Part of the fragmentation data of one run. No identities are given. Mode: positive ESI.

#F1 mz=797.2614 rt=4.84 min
large [above 15% of base peak]:
361.1164, 251.0798, 471.1532, 273.0640, 362.1199
small [below 15%]:
163.0275, 472.1563, 252.0833, 155.0701, 317.0899, 577.2160, 291.0746, 255.0531

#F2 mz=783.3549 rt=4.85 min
large [above 15% of base peak]:
155.0701, 173.0806, 217.1067, 111.0443, 617.2800, 783.3527, 401.1800, 259.1072, 129.0546, 185.0806, 149.0708, 433.2057
small [below 15%]:
618.2830, 229.1102, 365.1699, 193.0973, 83.0497, 231.1125, 101.0601, 156.0756, 389.1789, 99.0442

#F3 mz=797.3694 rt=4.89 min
large [above 15% of base peak]:
155.0701, 259.1073, 173.0806, 217.1067, 111.0442, 797.3687, 303.1333, 231.1124, 193.0970
small [below 15%]:
149.0709, 365.1702, 260.1105, 475.2066, 433.2057, 213.1019, 156.0734, 129.0546, 241.0968, 175.0501, 83.0496, 519.2330, 261.1331

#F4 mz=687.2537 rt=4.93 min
large [above 15% of base peak]:
687.2615
small [below 15%]:
155.0701, 217.1072, 273.0643, 173.0807, 219.0760, 489.1644, 251.0805, 111.0455, 643.2360, 193.0992, 149.0728, 361.1201

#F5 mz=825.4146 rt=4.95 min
large [above 15% of base peak]:
155.0700, 173.0806, 217.1067
small [below 15%]:
111.0442, 89.0601, 261.1328, 156.0734, 433.2061, 83.0496, 389.1800, 129.0546, 133.0858, 127.0753, 137.0595, 199.0961

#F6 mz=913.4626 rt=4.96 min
large [above 15% of base peak]:
155.0701, 173.0807, 217.1068, 111.0443
small [below 15%]:
89.0602, 261.1329, 156.0734, 83.0496, 133.0859, 433.2062, 137.0596, 389.1801, 129.0546, 199.0962, 127.0754

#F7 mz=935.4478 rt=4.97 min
large [above 15% of base peak]:
935.4446
small [below 15%]:
155.0702, 719.3470

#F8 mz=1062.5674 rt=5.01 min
large [above 15% of base peak]:
155.0700, 173.0806, 217.1068, 89.0601
small [below 15%]:
111.0442, 261.1328, 133.0858, 433.2062, 137.0596, 199.0962, 156.0734, 389.1798, 83.0496, 129.0546, 181.0857, 477.2326, 305.1588, 127.0753

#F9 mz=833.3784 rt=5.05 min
large [above 15% of base peak]:
155.0701, 833.3771, 173.0807, 111.0443, 217.1068, 129.0547
small [below 15%]:
229.1067, 433.2063, 83.0497, 389.1802, 156.0735, 147.0650, 101.0600, 218.1102, 649.3052, 127.0753, 175.0751, 199.0962, 123.0806, 185.0808

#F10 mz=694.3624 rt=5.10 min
large [above 15% of base peak]:
155.0701, 649.3054, 217.1068, 173.0807, 111.0443
small [below 15%]:
694.3641, 156.0733, 650.3094, 433.2068, 83.0496, 129.0547, 401.1800, 389.1807, 261.1330, 605.2781, 218.1101, 199.0960

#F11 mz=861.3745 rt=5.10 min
large [above 15% of base peak]:
155.0701, 219.0761, 149.0708, 217.1068, 259.1073, 365.1700, 193.0970, 173.0807, 111.0443
small [below 15%]:
433.2064, 861.3749, 581.2700, 241.0967, 156.0735, 175.0865, 303.1332, 107.0705, 129.0546, 231.1125, 366.1734, 347.1599, 281.1128

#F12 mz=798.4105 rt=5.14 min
large [above 15% of base peak]:
155.0701, 173.0807, 217.1068, 693.3322, 433.2063
small [below 15%]:
261.1330, 111.0443, 649.3060, 694.3345, 389.1800, 156.0736, 477.2324, 137.0596, 650.3089, 83.0496, 89.0601, 781.3857, 199.0966, 129.0545

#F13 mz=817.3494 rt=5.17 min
large [above 15% of base peak]:
155.0701, 219.0761, 193.0969, 173.0808, 217.1067, 149.0708, 259.1073, 111.0443, 365.1705, 450.1651, 817.3506
small [below 15%]:
389.1797, 261.1330, 321.1439, 175.0863, 303.1330, 156.0733, 450.6655, 129.0545, 537.2437, 435.1769, 220.0794

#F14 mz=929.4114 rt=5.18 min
large [above 15% of base peak]:
155.0700, 219.0760, 217.1067, 173.0806, 111.0442, 433.2061
small [below 15%]:
261.1328, 156.0734, 649.3054, 389.1799, 83.0496, 281.1125, 129.0546, 435.1737, 220.0793, 929.4102, 325.1388, 107.0704, 127.0753, 263.1021

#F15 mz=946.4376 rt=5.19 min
large [above 15% of base peak]:
155.0700, 219.0760, 217.1068, 173.0807, 433.2062, 111.0442
small [below 15%]:
261.1328, 929.4104, 649.3052, 156.0734, 281.1126, 389.1799, 83.0496, 930.4136, 435.1743, 129.0546, 220.0793, 325.1388, 434.2095, 263.1022, 218.1100

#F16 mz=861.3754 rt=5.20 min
large [above 15% of base peak]:
155.0701, 219.0761, 217.1068, 259.1073, 365.1700, 149.0708, 193.0970, 173.0807, 111.0442, 433.2058
small [below 15%]:
861.3751, 261.1330, 581.2700, 323.1132, 175.0864, 303.1332, 281.1128, 107.0705, 213.1019, 241.0966, 156.0734, 366.1736

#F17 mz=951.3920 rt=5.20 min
large [above 15% of base peak]:
951.3929
small [below 15%]:
907.4028, 908.4062, 155.0703, 777.3500, 759.3428

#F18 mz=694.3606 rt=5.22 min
large [above 15% of base peak]:
155.0701, 649.3060, 217.1069, 173.0807, 111.0443
small [below 15%]:
156.0736, 694.3577, 261.1328, 129.0546, 83.0497, 389.1798, 650.3091, 433.2068, 605.2813, 218.1101, 127.0754, 89.0602

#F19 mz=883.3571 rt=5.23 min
large [above 15% of base peak]:
883.3563, 155.0700
small [below 15%]:
217.1068, 173.0807, 219.0759, 111.0442, 433.2061, 389.1800, 735.2932, 709.3127, 261.1330, 605.2795, 717.2820, 435.1754, 561.2518, 736.2993, 281.1127, 199.0990, 129.0545, 710.3177, 83.0495, 839.3651

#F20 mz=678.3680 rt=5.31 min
large [above 15% of base peak]:
155.0701, 633.3107, 173.0807, 217.1067, 111.0443, 678.3690, 129.0546
small [below 15%]:
389.1803, 634.3140, 433.2063, 245.1382, 83.0496, 101.0600, 345.1543, 561.2531, 227.1274, 149.0707, 589.2855, 156.0733, 183.1015, 261.1330

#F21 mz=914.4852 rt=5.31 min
large [above 15% of base peak]:
155.0701, 173.0807, 217.1069, 111.0443
small [below 15%]:
89.0602, 129.0547, 261.1330, 433.2060, 133.0859, 389.1798, 227.1274, 156.0737, 83.0496, 187.0965, 137.0595, 589.2832, 897.4706, 199.0962, 101.0601, 898.4764, 174.0840, 677.3358

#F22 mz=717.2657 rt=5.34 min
large [above 15% of base peak]:
717.2625, 273.0641, 345.1215, 251.0799
small [below 15%]:
455.1579, 361.1166, 155.0701, 291.0746, 255.0533, 130.1591, 163.0277, 274.0674, 173.0808, 257.0735, 275.0805, 633.3121, 689.2704, 217.1072, 671.2551, 346.1248, 473.1703, 456.1620

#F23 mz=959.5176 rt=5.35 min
large [above 15% of base peak]:
155.0701, 173.0808, 217.1069, 633.3113, 123.0806, 111.0443, 149.0709, 129.0546, 634.3150
small [below 15%]:
327.2065, 271.1434, 389.1796, 156.0736, 101.0601, 89.0601, 261.1330, 174.0842, 227.1279, 83.0497, 433.2065, 345.1540, 218.1102

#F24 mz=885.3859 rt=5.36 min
large [above 15% of base peak]:
155.0701, 219.0761, 217.1068, 173.0807, 111.0442
small [below 15%]:
433.2062, 389.1800, 261.1328, 156.0735, 325.1387, 281.1127, 435.1741, 605.2795, 129.0546, 83.0496, 885.3847, 220.0793, 263.1021, 127.0753, 218.1100

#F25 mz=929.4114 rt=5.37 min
large [above 15% of base peak]:
155.0700, 219.0760, 217.1067, 173.0806, 111.0442, 433.2060
small [below 15%]:
261.1327, 649.3051, 156.0733, 325.1387, 281.1125, 389.1796, 435.1740, 83.0496, 220.0793, 434.2096, 107.0704, 929.4109, 218.1100, 263.1021, 129.0545, 127.0753

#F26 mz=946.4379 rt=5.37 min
large [above 15% of base peak]:
155.0701, 219.0761, 217.1068, 173.0807, 433.2063, 111.0442
small [below 15%]:
649.3056, 261.1328, 281.1126, 929.4113, 156.0734, 325.1388, 435.1737, 389.1800, 220.0794, 930.4142, 434.2093, 83.0496, 218.1102, 107.0705, 650.3093, 263.1021

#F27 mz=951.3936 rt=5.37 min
large [above 15% of base peak]:
951.3931
small [below 15%]:
907.4028, 908.4056, 777.3522, 759.3400, 155.0699, 543.2396, 473.1966, 689.2947

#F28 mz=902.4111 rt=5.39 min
large [above 15% of base peak]:
155.0701, 219.0761, 217.1068, 173.0807, 433.2061, 389.1798
small [below 15%]:
111.0442, 885.3843, 261.1329, 605.2796, 325.1388, 886.3871, 435.1740, 156.0734, 281.1125, 220.0793, 129.0546, 263.1024, 83.0496, 237.0865, 434.2093, 218.1101

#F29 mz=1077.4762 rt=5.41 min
large [above 15% of base peak]:
155.0700, 219.0760, 217.1067, 259.1072, 149.0708, 173.0807, 193.0969, 365.1700, 111.0442
small [below 15%]:
433.2059, 213.1019, 175.0866, 261.1329, 303.1331, 156.0734, 323.1131, 1077.4735, 129.0546, 241.0967, 175.0500, 581.2699, 83.0496

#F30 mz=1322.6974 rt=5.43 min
large [above 15% of base peak]:
155.0701, 173.0807, 217.1068, 89.0602
small [below 15%]:
111.0443, 261.1328, 133.0859, 433.2064, 137.0596, 199.0962, 389.1801, 156.0736, 83.0496, 181.0857, 129.0547, 127.0753, 109.0650

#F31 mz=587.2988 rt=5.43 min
large [above 15% of base peak]:
155.0701, 173.0807, 111.0443, 217.1067, 156.0735, 208.1015
small [below 15%]:
129.0546, 83.0497, 89.0602, 100.0522, 174.0840, 389.1797, 209.1043, 261.1326, 101.0601, 127.0754, 218.1100, 157.0753, 133.0860

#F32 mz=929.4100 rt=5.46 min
large [above 15% of base peak]:
155.0701, 219.0762, 217.1069, 173.0808, 433.2064, 111.0443
small [below 15%]:
156.0735, 261.1329, 649.3063, 281.1126, 325.1391, 389.1801, 129.0547, 435.1732, 434.2096, 83.0497, 220.0793, 929.4099, 107.0705, 218.1102, 263.1022

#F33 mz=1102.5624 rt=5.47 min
large [above 15% of base peak]:
155.0700, 173.0806, 217.1067
small [below 15%]:
111.0442, 89.0601, 261.1327, 156.0734, 433.2061, 83.0496, 389.1798, 137.0596, 129.0546, 199.0962, 133.0858, 127.0753

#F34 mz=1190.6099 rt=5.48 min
large [above 15% of base peak]:
155.0701, 173.0807, 217.1068
small [below 15%]:
111.0443, 89.0601, 261.1328, 433.2062, 156.0735, 389.1799, 133.0859, 83.0496, 137.0596, 199.0962, 129.0546, 127.0753, 181.0856

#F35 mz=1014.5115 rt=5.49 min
large [above 15% of base peak]:
155.0701, 173.0807, 217.1069
small [below 15%]:
111.0443, 997.4827, 156.0736, 433.2065, 389.1800, 261.1330, 998.4865, 129.0546, 83.0497, 89.0602, 137.0596, 199.0962

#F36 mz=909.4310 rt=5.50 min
large [above 15% of base peak]:
155.0701, 217.1068, 173.0807
small [below 15%]:
111.0443, 156.0735, 433.2064, 261.1328, 909.4313, 389.1801, 83.0496, 865.4045

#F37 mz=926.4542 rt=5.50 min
large [above 15% of base peak]:
155.0701, 217.1068, 173.0807, 909.4310
small [below 15%]:
111.0443, 156.0734, 910.4341, 433.2063, 261.1328, 389.1800, 865.4048, 83.0496, 129.0546, 866.4078

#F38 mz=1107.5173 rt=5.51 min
large [above 15% of base peak]:
1107.5175
small [below 15%]:
242.2838, 155.0700, 200.2370, 243.2892

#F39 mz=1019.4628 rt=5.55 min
large [above 15% of base peak]:
1019.4654, 200.2371
small [below 15%]:
155.0702, 217.1099, 219.0796, 173.0831, 233.0953, 339.1561, 111.0451, 888.4052, 433.2130, 270.3196

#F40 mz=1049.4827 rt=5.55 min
large [above 15% of base peak]:
155.0701, 173.0807, 111.0443, 217.1068, 129.0546, 1049.4766
small [below 15%]:
229.1068, 433.2063, 389.1800, 83.0497, 156.0735, 147.0651, 101.0600, 649.3051, 127.0754

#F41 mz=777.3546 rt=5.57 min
large [above 15% of base peak]:
155.0701, 173.0807, 217.1067, 389.1799, 111.0442
small [below 15%]:
777.3527, 156.0735, 83.0496, 129.0546, 433.2062, 345.1540, 452.1803, 174.0841, 127.0753, 390.1825

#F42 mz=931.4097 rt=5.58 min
large [above 15% of base peak]:
931.4128, 155.0700
small [below 15%]:
173.0806, 217.1066, 219.0762, 156.0733, 111.0444, 433.2085, 174.0862, 220.0827, 218.1132, 261.1367, 434.2170, 83.0503, 389.1829

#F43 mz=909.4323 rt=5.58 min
large [above 15% of base peak]:
155.0701, 173.0807, 217.1068, 111.0443
small [below 15%]:
433.2062, 156.0736, 865.4036, 389.1803, 261.1329, 83.0497, 129.0546, 909.4300, 199.0966, 127.0754

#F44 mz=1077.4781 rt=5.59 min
large [above 15% of base peak]:
155.0701, 219.0761, 259.1074, 217.1068, 149.0709, 173.0808, 365.1701, 193.0971, 111.0443
small [below 15%]:
433.2061, 303.1333, 581.2696, 156.0735, 241.0967, 231.1123, 261.1331, 175.0868, 1077.4731, 129.0546, 83.0497, 281.1130, 323.1130

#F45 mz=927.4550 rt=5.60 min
large [above 15% of base peak]:
155.0701, 217.1068, 173.0807, 111.0443
small [below 15%]:
433.2063, 156.0735, 389.1798, 261.1329, 129.0547, 83.0496, 199.0965, 219.0764, 649.3049, 127.0755, 434.2098

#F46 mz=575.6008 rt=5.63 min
large [above 15% of base peak]:
270.3152, 271.3185
small [below 15%]:
155.0701, 111.0443, 270.2882, 217.1068, 173.0807

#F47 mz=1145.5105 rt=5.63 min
large [above 15% of base peak]:
155.0701, 219.0761, 217.1068, 173.0807, 111.0443
small [below 15%]:
433.2064, 156.0735, 649.3058, 83.0496, 389.1804, 129.0546, 261.1329, 435.1744, 325.1387

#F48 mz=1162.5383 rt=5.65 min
large [above 15% of base peak]:
155.0701, 219.0762, 217.1069, 173.0808, 433.2065, 111.0443
small [below 15%]:
156.0736, 649.3061, 261.1330, 389.1802, 83.0497, 129.0546, 281.1128, 1145.5128, 325.1391, 435.1743, 220.0796, 127.0754, 1146.5133

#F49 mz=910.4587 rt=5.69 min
large [above 15% of base peak]:
155.0701, 865.4044, 217.1069, 173.0807
small [below 15%]:
111.0443, 866.4075, 433.2068, 910.4572, 156.0737, 389.1805, 83.0496, 261.1328, 129.0547, 821.3796, 199.0961

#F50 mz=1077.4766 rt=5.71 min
large [above 15% of base peak]:
155.0701, 217.1068, 259.1076, 219.0762, 173.0808, 149.0709, 193.0970, 365.1703, 433.2050, 111.0443
small [below 15%]:
323.1136, 261.1328, 156.0735, 1077.4734, 303.1326, 241.0966, 231.1123, 129.0545, 213.1015, 581.2641, 175.0503, 175.0867

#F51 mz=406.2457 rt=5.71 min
large [above 15% of base peak]:
155.0701, 129.0910, 345.1902
small [below 15%]:
389.1799, 346.1936, 217.1067, 156.0735, 173.0807, 85.0653, 111.0442, 130.0943, 301.1641, 390.1835, 83.0496

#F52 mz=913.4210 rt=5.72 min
large [above 15% of base peak]:
155.0702, 173.0808, 217.1068, 219.0763, 111.0443
small [below 15%]:
129.0548, 433.2070, 156.0738, 417.2118, 389.1789, 633.3115, 261.1327, 83.0497, 218.1107, 281.1174, 325.1453, 220.0797, 89.0601, 345.1541, 247.1079, 101.0602, 866.4100

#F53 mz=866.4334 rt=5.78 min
large [above 15% of base peak]:
155.0701, 173.0807, 217.1068, 849.4101, 111.0443
small [below 15%]:
850.4134, 389.1799, 156.0734, 129.0546, 433.2063, 83.0496, 345.1538, 227.1275, 218.1102

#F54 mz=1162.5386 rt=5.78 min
large [above 15% of base peak]:
155.0701, 219.0761, 217.1068, 173.0807, 111.0443
small [below 15%]:
433.2063, 261.1328, 156.0734, 649.3055, 325.1388, 389.1800, 129.0546, 83.0496, 281.1127, 435.1742

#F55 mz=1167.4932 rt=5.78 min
large [above 15% of base peak]:
1167.4927
small [below 15%]:
155.0700, 1123.4904, 1124.5085, 689.3120, 219.0794, 173.0822, 156.0753

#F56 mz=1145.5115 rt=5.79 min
large [above 15% of base peak]:
155.0700, 219.0760, 217.1068, 173.0807, 111.0442
small [below 15%]:
433.2061, 156.0734, 649.3056, 261.1327, 83.0496, 325.1387, 389.1799, 129.0546, 435.1746, 281.1125, 127.0753

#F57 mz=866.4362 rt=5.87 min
large [above 15% of base peak]:
155.0701, 173.0807, 217.1068, 849.4100, 111.0443
small [below 15%]:
850.4129, 389.1801, 156.0735, 129.0547, 433.2063, 83.0496, 101.0601, 218.1104, 345.1539

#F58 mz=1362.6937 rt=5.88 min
large [above 15% of base peak]:
155.0701, 173.0807, 217.1068
small [below 15%]:
111.0443, 261.1329, 89.0602, 433.2062, 389.1801, 156.0735, 83.0497, 129.0547, 199.0963, 137.0596, 127.0754

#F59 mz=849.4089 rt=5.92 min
large [above 15% of base peak]:
155.0701, 173.0807, 217.1068, 111.0443, 849.4154
small [below 15%]:
389.1800, 129.0546, 156.0735, 433.2061, 83.0496, 101.0601, 345.1540, 227.1278, 103.0757, 127.0753

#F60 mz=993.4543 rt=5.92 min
large [above 15% of base peak]:
155.0700, 173.0807, 217.1068, 111.0442
small [below 15%]:
389.1798, 156.0734, 83.0496, 129.0546, 433.2062, 993.4503, 605.2793, 345.1537, 127.0753

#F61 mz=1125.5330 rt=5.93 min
large [above 15% of base peak]:
155.0701, 217.1068, 173.0807
small [below 15%]:
111.0443, 156.0735, 433.2063, 83.0496, 389.1801, 261.1329, 129.0546, 127.0754

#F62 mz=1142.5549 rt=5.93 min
large [above 15% of base peak]:
155.0701, 217.1068, 173.0807
small [below 15%]:
111.0443, 433.2063, 156.0734, 1125.5305, 389.1799, 261.1329, 83.0496, 129.0546, 1126.5345, 127.0754

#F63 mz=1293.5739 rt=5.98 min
large [above 15% of base peak]:
155.0701, 259.1074, 217.1067, 219.0762, 173.0808, 149.0709, 193.0971, 111.0443, 365.1700
small [below 15%]:
433.2062, 303.1329, 261.1329, 129.0547, 175.0867, 241.0970, 83.0496, 231.1123, 323.1129, 156.0757, 581.2700, 213.1019, 649.3050

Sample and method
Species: Homo sapiens
Mass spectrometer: Q Exactive
Preparation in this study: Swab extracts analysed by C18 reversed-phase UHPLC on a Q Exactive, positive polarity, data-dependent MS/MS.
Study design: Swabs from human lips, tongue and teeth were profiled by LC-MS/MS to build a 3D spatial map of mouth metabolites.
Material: mouth swab
Method: C18 RP-UHPLC, Q Exactive, positive mode
Dataset: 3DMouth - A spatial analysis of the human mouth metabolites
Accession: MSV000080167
